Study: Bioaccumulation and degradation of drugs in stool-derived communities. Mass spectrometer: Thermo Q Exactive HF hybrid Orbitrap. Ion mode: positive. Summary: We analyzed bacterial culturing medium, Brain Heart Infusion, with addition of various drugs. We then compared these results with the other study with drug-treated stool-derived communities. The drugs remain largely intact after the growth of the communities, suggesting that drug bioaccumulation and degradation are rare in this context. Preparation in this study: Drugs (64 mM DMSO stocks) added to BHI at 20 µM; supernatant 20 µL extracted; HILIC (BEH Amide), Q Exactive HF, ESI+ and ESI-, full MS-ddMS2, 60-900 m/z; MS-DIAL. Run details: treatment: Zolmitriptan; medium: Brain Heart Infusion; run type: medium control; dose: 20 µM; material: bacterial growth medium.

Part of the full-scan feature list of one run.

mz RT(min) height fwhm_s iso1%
242.284 0.42 1.1e6 1 -
251.185 0.42 1.1e6 3 -
253.155 0.42 1.1e6 2 -
236.128 0.42 9.8e5 2 -
215.118 0.42 9.7e5 2 -
242.139 0.42 8.9e5 2 -
224.128 0.42 8.9e5 3 -
201.102 0.42 8.9e5 2 -
135.084 0.42 8.7e5 2 -
290.160 0.42 8.6e5 2 -
115.076 0.42 8.4e5 1 -
148.076 0.42 8.4e5 2 -
336.202 0.42 8.1e5 2 -
208.097 0.42 7.9e5 3 -
315.192 0.42 7.8e5 2 -
174.091 0.42 7.7e5 2 -
191.118 0.42 7.6e5 3 -
198.113 0.42 7.3e5 2 -
301.176 0.42 7.2e5 2 -
243.150 0.42 7.1e5 1 -
184.097 0.42 7.0e5 3 -
183.102 0.42 6.6e5 2 -
206.081 0.42 6.6e5 3 -
262.164 0.42 6.4e5 2 -
116.107 0.42 6.3e5 2 -
243.113 0.42 6.2e5 2 -
148.060 0.42 5.9e5 10 -
229.144 0.42 5.7e5 2 -
154.123 0.42 5.6e5 2 -
246.113 0.42 5.5e5 2 -
208.133 0.42 5.4e5 1 -
101.060 0.42 5.4e5 2 -
271.202 0.42 5.3e5 2 -
240.123 0.42 5.2e5 5 -
95.086 0.42 5.1e5 2 -
172.133 0.42 4.8e5 3 -
260.149 0.42 4.7e5 4 -
194.081 0.42 4.6e5 3 -
169.086 0.42 4.5e5 2 -
222.112 0.42 4.3e5 6 -
233.128 0.42 4.2e5 4 -
113.060 0.42 4.1e5 2 -
234.160 0.42 3.9e5 3 -
253.118 0.42 3.7e5 3 -
196.017 0.42 3.5e5 4 -
193.170 0.43 3.8e6 2 -
227.175 0.43 3.6e6 2 -
231.113 0.43 3.3e6 2 20
116.144 0.43 3.0e6 2 -
326.920 0.43 2.9e6 2 -
213.160 0.43 2.9e6 2 -
210.113 0.43 2.9e6 3 13
430.201 0.43 2.7e6 2 -
193.134 0.43 2.3e6 2 -
110.522 0.43 2.2e6 2 -
393.122 0.43 2.1e6 2 -
138.055 0.43 2.1e6 7 -
354.111 0.43 2.0e6 2 -
207.113 0.43 2.0e6 2 -
359.819 0.43 1.9e6 2 -
285.894 0.43 1.9e6 2 -
179.118 0.43 1.9e6 3 -
170.118 0.43 1.8e6 2 -
178.086 0.43 1.6e6 3 -
356.254 0.43 1.6e6 2 -
166.097 0.43 1.5e6 2 -
102.055 0.43 1.5e6 2 -
168.102 0.43 1.5e6 7 -
95.061 0.43 1.4e6 2 -
453.307 0.43 1.4e6 2 -
196.133 0.43 1.4e6 3 -
433.819 0.43 1.4e6 2 -
120.045 0.43 1.4e6 4 -
261.160 0.43 1.4e6 2 -
274.274 0.43 1.3e6 2 -
130.159 0.43 1.3e6 2 -
112.018 0.43 1.3e6 6 -
209.129 0.43 1.2e6 9 -
196.097 0.43 1.2e6 6 -
405.824 0.43 1.2e6 2 -
305.218 0.43 1.2e6 2 -
122.072 0.43 1.2e6 2 -
169.977 0.43 1.2e6 7 -
140.071 0.43 1.2e6 3 -
120.081 0.43 1.1e6 12 -
342.181 0.43 1.1e6 2 -
354.239 0.43 1.1e6 2 -
183.149 0.43 1.1e6 2 -
88.076 0.43 1.0e6 3 -
418.234 0.43 1.0e6 2 -
350.100 0.43 1.0e6 2 -
301.212 0.43 1.0e6 2 -
65.006 0.43 9.9e5 3 -
136.076 0.43 9.4e5 4 -
219.174 0.43 9.3e5 1 -
317.208 0.43 9.3e5 2 -
190.086 0.43 9.2e5 2 -
246.862 0.43 8.9e5 3 -
311.069 0.43 8.7e5 2 -
332.911 0.43 8.1e5 2 -
193.097 0.43 8.0e5 3 -
212.141 0.43 7.8e5 2 -
221.128 0.43 7.8e5 2 -
200.107 0.43 7.6e5 2 -
122.060 0.43 7.5e5 2 -
303.904 0.43 7.4e5 2 -
318.792 0.43 7.2e5 2 -
83.061 0.43 7.0e5 4 -
364.798 0.43 6.9e5 2 -
286.892 0.43 6.9e5 2 -
384.213 0.43 6.9e5 2 -
505.749 0.43 6.9e5 2 -
257.129 0.43 6.8e5 1 -
247.144 0.43 6.4e5 2 -
186.091 0.43 6.4e5 2 -
252.171 0.43 6.2e5 2 -
343.058 0.43 6.2e5 2 -
109.522 0.43 6.1e5 2 -
141.066 0.43 6.0e5 2 -
212.128 0.43 5.9e5 3 -
236.139 0.43 5.6e5 2 -
235.108 0.43 5.4e5 3 -
237.123 0.43 5.4e5 3 -
205.017 0.43 5.2e5 2 -
235.087 0.43 5.2e5 1 -
196.048 0.43 4.9e5 3 -
205.097 0.43 4.9e5 3 -
237.160 0.43 4.9e5 2 -
400.846 0.43 4.6e5 2 -
218.102 0.43 4.5e5 2 -
128.107 0.43 4.3e5 5 -
261.123 0.43 4.3e5 3 -
218.154 0.43 3.9e5 14 -
185.092 0.43 3.9e5 3 -
154.074 0.43 3.5e5 2 -
532.010 0.44 1.0e6 1 -
407.824 0.44 7.5e5 2 -
160.097 0.44 7.0e5 2 -
175.087 0.44 5.8e5 4 -
427.107 0.44 5.7e5 4 -
189.102 0.44 5.0e5 3 -
169.134 0.44 4.9e5 3 -
61.282 0.44 4.5e5 2 -
92.037 0.44 4.1e5 3 -
183.113 0.44 3.3e6 7 12
386.080 0.44 3.0e6 3 21
158.081 0.44 1.8e6 9 -
287.197 0.44 1.5e6 2 -
177.102 0.44 7.7e5 4 -
146.081 0.44 7.2e5 2 -
61.281 0.44 7.0e5 2 -
169.061 0.44 6.8e5 2 -
91.022 0.44 6.0e5 2 -
302.150 0.44 5.8e5 2 -
306.121 0.44 5.0e5 2 -
327.008 0.44 4.9e5 8 -
336.084 0.44 4.9e5 4 -
126.055 0.44 4.8e5 7 -
246.126 0.44 4.0e5 2 -
174.076 0.44 3.9e5 5 -
79.022 0.45 4.6e6 7 -
122.097 0.45 3.8e6 3 10
370.052 0.45 2.3e6 3 14
151.087 0.45 2.1e6 7 -
124.076 0.45 1.9e6 4 -
133.076 0.45 1.5e6 2 -
311.196 0.45 9.8e5 2 -
379.106 0.45 9.7e5 6 -
192.113 0.45 9.6e5 4 -
186.113 0.45 9.1e5 3 -
133.105 0.45 7.9e5 14 -
160.076 0.45 7.7e5 2 -
107.053 0.45 6.9e5 6 -
318.887 0.45 6.6e5 5 -
358.176 0.45 6.2e5 3 -
384.064 0.45 5.3e5 2 -
326.047 0.45 5.1e5 2 -
120.066 0.45 5.0e5 13 -
127.087 0.45 4.9e5 3 -
163.087 0.45 4.8e5 3 -
187.108 0.45 4.6e5 7 -
150.058 0.45 4.4e5 14 -
119.061 0.45 4.3e5 2 -
119.090 0.45 4.2e5 7 -
515.982 0.45 4.0e5 2 -
182.129 0.45 4.0e5 6 -
130.065 0.45 3.9e5 2 -
114.092 0.45 4.6e6 6 -
108.081 0.45 1.2e6 2 -
201.991 0.45 9.5e5 4 -
188.093 0.46 2.4e6 3 -
220.145 0.46 2.4e6 8 -
188.074 0.46 1.4e6 7 -
61.040 0.46 1.3e6 8 -
140.107 0.46 8.5e5 3 -
300.171 0.46 8.3e5 3 -
286.155 0.46 6.3e5 4 -
410.171 0.46 3.7e5 4 -
281.022 0.47 2.9e6 5 -
239.995 0.47 2.4e6 6 -
128.071 0.47 2.2e6 9 10
385.926 0.47 1.7e6 5 18
233.103 0.47 1.3e6 7 -
130.086 0.47 9.3e5 10 -
198.124 0.47 6.4e5 8 -
427.062 0.47 5.4e5 2 -
283.022 0.47 4.5e5 4 -
379.963 0.47 4.5e5 2 -
360.023 0.47 3.8e5 2 -
255.077 0.48 1.9e6 2 -
64.016 0.48 4.4e5 6 -
102.128 0.48 4.6e6 2 -
201.123 0.48 7.0e5 4 -
317.207 0.48 6.6e5 2 -
74.061 0.48 4.4e5 7 -
276.123 0.48 4.0e5 2 -
86.097 0.49 3.5e6 7 -
354.239 0.49 1.2e6 3 -
315.191 0.49 1.1e6 2 -
228.123 0.49 9.7e5 4 -
327.191 0.49 8.5e5 3 -
230.175 0.49 6.9e5 2 -
104.071 0.49 5.8e5 13 -
239.011 0.49 4.7e5 4 -
216.160 0.50 8.2e5 2 -
297.053 0.50 8.0e5 5 -
442.984 0.50 6.1e5 4 -
156.066 0.50 5.1e5 6 -
207.124 0.50 3.8e5 6 -
113.964 0.50 3.0e6 5 -
155.974 0.50 2.1e6 2 -
301.176 0.50 1.7e6 2 -
199.001 0.50 1.1e6 3 -
215.085 0.50 1.1e6 7 -
303.043 0.50 1.0e6 3 -
340.223 0.50 9.5e5 3 -
173.985 0.50 6.6e5 2 -
342.931 0.50 6.1e5 2 -
301.905 0.50 5.0e5 2 -
384.347 0.50 4.8e5 7 -
195.006 0.50 3.7e5 2 -
214.107 0.51 7.0e5 5 -
264.160 0.51 6.4e5 3 -
407.946 0.51 5.9e5 4 -
266.150 0.51 3.9e5 2 -
164.071 0.52 2.4e6 7 -
338.342 0.52 4.4e5 7 -
184.133 0.52 4.3e5 3 -
156.138 0.52 3.4e5 3 -
86.097 0.52 3.6e6 5 -
116.071 0.52 1.8e6 11 -
110.522 0.52 1.1e6 4 -
112.018 0.52 6.9e5 3 -
326.207 0.52 6.6e5 2 -
158.154 0.52 4.5e5 6 -
367.106 0.52 4.4e5 6 -
305.186 0.52 3.9e5 5 -
167.090 0.52 3.7e5 6 -
309.087 0.53 4.6e6 2 18
162.066 0.53 4.5e6 6 10
284.139 0.53 4.0e6 4 -
257.186 0.53 3.9e6 4 16
356.255 0.53 3.4e6 3 21
271.202 0.53 2.1e6 3 -
121.076 0.53 1.7e6 5 -
326.080 0.53 1.7e6 6 -
111.021 0.53 1.4e6 7 -
166.098 0.53 1.3e6 3 -
239.139 0.53 1.2e6 3 -
158.118 0.53 9.1e5 6 -
390.239 0.53 8.2e5 2 -
109.023 0.53 7.9e5 4 -
291.170 0.53 7.1e5 3 -
287.160 0.53 6.5e5 4 -
212.128 0.53 6.4e5 4 -
200.092 0.53 5.1e5 4 -
188.128 0.54 2.1e6 3 12
285.144 0.54 2.0e6 3 -
185.128 0.54 2.0e6 4 9
89.507 0.54 1.3e6 4 -
275.139 0.54 1.3e6 4 20
310.049 0.54 1.1e6 2 -
398.229 0.54 9.8e5 2 -
343.223 0.54 7.8e5 2 -
312.064 0.54 7.6e5 2 -
300.135 0.54 5.8e5 3 -
273.145 0.54 5.1e5 3 -
265.155 0.54 4.7e5 4 -
289.158 0.54 4.3e5 2 -
169.097 0.54 2.6e6 2 -
236.128 0.54 2.1e6 3 17
169.061 0.54 2.0e6 2 -
231.116 0.54 1.7e6 7 -
230.139 0.54 1.4e6 4 -
227.011 0.54 1.2e6 2 -
452.183 0.54 1.2e6 2 18
98.060 0.54 1.1e6 6 -
342.239 0.54 1.0e6 3 -
171.113 0.54 8.8e5 2 -
299.160 0.54 8.3e5 3 -
279.170 0.54 5.9e5 2 -
185.984 0.54 3.9e5 2 -
313.176 0.54 3.7e5 3 -
241.118 0.54 3.7e5 6 -
384.213 0.55 4.6e6 3 19
152.034 0.55 1.9e6 2 -
112.076 0.55 1.5e6 5 -
258.146 0.55 1.1e6 3 -
243.170 0.55 1.0e6 4 -
116.082 0.55 8.8e5 2 -
192.102 0.55 8.2e5 9 -
213.123 0.55 5.8e5 2 -
410.229 0.55 4.1e5 2 -
321.181 0.55 3.9e5 4 -
312.192 0.55 3.5e5 2 -
117.006 0.55 4.4e6 2 -
217.977 0.55 4.1e6 2 -
196.957 0.55 3.7e6 2 -
175.983 0.55 2.7e6 3 -
167.082 0.55 2.3e6 2 -
144.102 0.55 2.2e6 5 -
319.186 0.55 2.2e6 3 -
301.212 0.55 2.1e6 2 -
199.144 0.55 1.4e6 2 -
194.129 0.55 1.3e6 7 -
172.097 0.55 1.2e6 4 -
233.988 0.55 1.0e6 2 -
241.027 0.55 9.8e5 2 -
180.942 0.55 9.2e5 2 -
206.129 0.55 8.6e5 6 -
398.265 0.55 8.0e5 2 -
198.113 0.55 7.4e5 2 -
300.202 0.55 7.1e5 2 -
406.195 0.55 5.7e5 2 -
224.139 0.55 5.5e5 2 -
224.092 0.55 5.2e5 2 -
252.123 0.56 4.0e6 4 17
134.956 0.56 2.3e6 3 -
158.063 0.56 2.1e6 7 -
453.307 0.56 1.6e6 3 -
176.951 0.56 1.2e6 1 -
239.149 0.56 7.2e5 2 -
238.107 0.56 5.2e5 2 -
207.088 0.56 4.2e5 2 -
135.499 0.57 4.1e6 4 -
365.903 0.57 3.7e6 3 -
147.007 0.57 3.0e6 3 -
324.876 0.57 2.3e6 2 -
97.040 0.57 2.1e6 5 -
223.968 0.57 1.7e6 8 -
212.092 0.57 1.4e6 5 -
308.134 0.57 8.9e5 2 -
178.090 0.57 4.5e6 3 -
171.149 0.57 8.2e5 15 -
402.890 0.58 4.5e6 5 -
165.501 0.58 3.4e6 4 -
221.973 0.58 2.6e6 5 -
255.963 0.58 1.9e6 7 -
225.124 0.58 1.2e6 5 -
145.986 0.58 3.9e6 4 -
62.990 0.58 3.4e6 7 -
260.956 0.58 2.2e6 4 -
273.181 0.58 2.1e6 7 -
161.027 0.60 2.4e6 5 -
143.990 0.60 2.1e6 5 -
373.007 0.60 3.1e6 2 -
65.994 0.60 2.4e6 6 -
246.931 0.60 2.2e6 5 -
145.490 0.60 1.4e6 3 -
274.184 0.61 1.6e6 8 -
195.123 0.62 1.1e6 6 -
160.034 0.62 3.6e6 5 -
115.050 0.63 3.6e6 4 -
453.307 0.63 1.6e6 3 -
168.102 0.64 1.6e6 4 -
275.160 0.64 1.1e6 5 -
154.086 0.65 4.1e6 8 -
124.076 0.65 4.1e6 10 -
305.171 0.65 3.5e6 7 -
146.060 0.65 3.2e6 3 -
162.077 0.65 3.2e6 5 -
336.166 0.65 8.9e5 4 -
138.091 0.65 3.4e6 10 -
160.097 0.65 2.8e6 3 -
209.129 0.65 6.5e5 4 -
339.137 0.66 3.1e6 4 -
186.076 0.67 1.8e6 3 -
259.165 0.67 1.4e6 12 -
221.968 0.67 1.3e6 6 -
439.291 0.67 1.1e6 3 -
204.123 0.67 3.0e6 3 -
104.071 0.67 1.8e6 4 -
439.062 0.67 9.9e5 2 -
186.112 0.67 6.7e5 2 -
147.092 0.67 6.4e5 6 -
167.082 0.68 4.4e6 4 -
117.006 0.68 1.7e6 2 -
292.104 0.68 8.5e5 5 -
219.966 0.68 8.0e5 4 -
328.223 0.68 5.0e5 5 -
